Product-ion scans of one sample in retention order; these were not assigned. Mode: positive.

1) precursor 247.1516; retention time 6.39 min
peak_list = {98.0280: 55, 107.0330: 66, 120.0538: 172, 124.0609: 999, 125.0646: 67, 148.0643: 288, 154.0498: 119, 165.0903: 80}

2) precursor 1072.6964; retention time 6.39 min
peak_list = {721.4429: 9, 1058.6746: 42, 1059.6902: 17, 1072.6925: 999}

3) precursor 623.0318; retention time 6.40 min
peak_list = {125.9660: 46, 269.9232: 63, 287.9345: 45, 289.9308: 73, 290.9152: 49, 291.9279: 52, 329.9499: 53, 331.9436: 139, 351.9502: 99, 353.9486: 50, 393.9631: 255, 395.9592: 49, 413.9712: 171, 415.9666: 156, 455.9825: 205, 457.9811: 54, 475.9904: 240, 477.9850: 449, 540.0038: 999, 541.0070: 101, 558.0152: 369, 623.0316: 888}

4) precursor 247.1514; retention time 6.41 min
peak_list = {70.0304: 35, 120.0538: 90, 121.0582: 32, 124.0613: 999, 125.0645: 51, 148.0629: 133, 149.0693: 51, 154.0518: 109, 165.0920: 85, 172.0926: 51, 186.0624: 37}

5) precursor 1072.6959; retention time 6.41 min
peak_list = {707.4348: 7, 1058.6738: 34, 1059.6748: 18, 1072.6952: 999}

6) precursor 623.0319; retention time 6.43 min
peak_list = {125.9661: 39, 269.9242: 41, 289.9311: 74, 290.9145: 41, 331.9435: 131, 333.9417: 41, 351.9519: 81, 353.9464: 45, 373.9564: 42, 393.9641: 231, 395.9598: 58, 413.9705: 156, 415.9675: 148, 455.9829: 197, 457.9783: 66, 475.9896: 239, 477.9857: 380, 478.9842: 37, 540.0037: 999, 541.0058: 88, 558.0146: 343, 623.0319: 866}

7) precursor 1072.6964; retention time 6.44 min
peak_list = {1058.6776: 8, 1059.6937: 8, 1072.6952: 999}

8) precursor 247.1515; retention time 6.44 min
peak_list = {70.0300: 36, 83.0286: 39, 98.0298: 36, 103.0258: 50, 108.0391: 38, 120.0532: 136, 124.0606: 999, 125.0622: 53, 148.0651: 176, 153.0431: 34, 154.0510: 81, 165.0920: 81, 170.0783: 32, 172.0924: 53}

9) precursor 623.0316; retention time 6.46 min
peak_list = {125.9656: 42, 269.9241: 51, 287.9350: 43, 289.9299: 72, 290.9165: 45, 291.9277: 41, 331.9437: 114, 351.9511: 93, 353.9466: 53, 373.9546: 39, 393.9635: 229, 395.9589: 43, 413.9714: 138, 415.9656: 156, 455.9817: 201, 457.9774: 62, 475.9899: 229, 477.9859: 406, 540.0037: 999, 541.0070: 89, 558.0146: 348, 623.0308: 936}

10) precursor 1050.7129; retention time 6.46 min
peak_list = {86.0657: 163, 227.1594: 266, 229.1022: 143, 245.1707: 153, 328.1783: 177, 342.1924: 193, 366.2559: 303, 384.2680: 193, 441.2654: 433, 455.2828: 172, 479.3440: 204, 497.3550: 266, 554.3541: 150, 592.4311: 136, 610.4439: 304, 685.4500: 999, 686.4540: 392, 699.4639: 151, 709.5168: 169, 937.6257: 158, 1022.7183: 139, 1050.7126: 837}

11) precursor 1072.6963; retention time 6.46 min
peak_list = {523.4713: 5, 1058.6772: 7, 1072.6973: 999}

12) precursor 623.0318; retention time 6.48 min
peak_list = {269.9229: 48, 287.9351: 35, 289.9318: 62, 290.9155: 45, 311.9369: 45, 329.9489: 38, 331.9441: 111, 351.9508: 96, 353.9488: 43, 373.9565: 45, 393.9644: 225, 395.9589: 44, 413.9715: 136, 415.9665: 126, 455.9828: 183, 457.9785: 51, 475.9892: 245, 477.9854: 340, 540.0043: 999, 541.0066: 88, 558.0151: 315, 623.0327: 766}

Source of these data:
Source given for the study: Skin microbe isolates
Mass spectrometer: impact HD
Sample: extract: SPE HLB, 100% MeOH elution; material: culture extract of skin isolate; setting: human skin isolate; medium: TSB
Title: Human Skin Microbiome Isolates
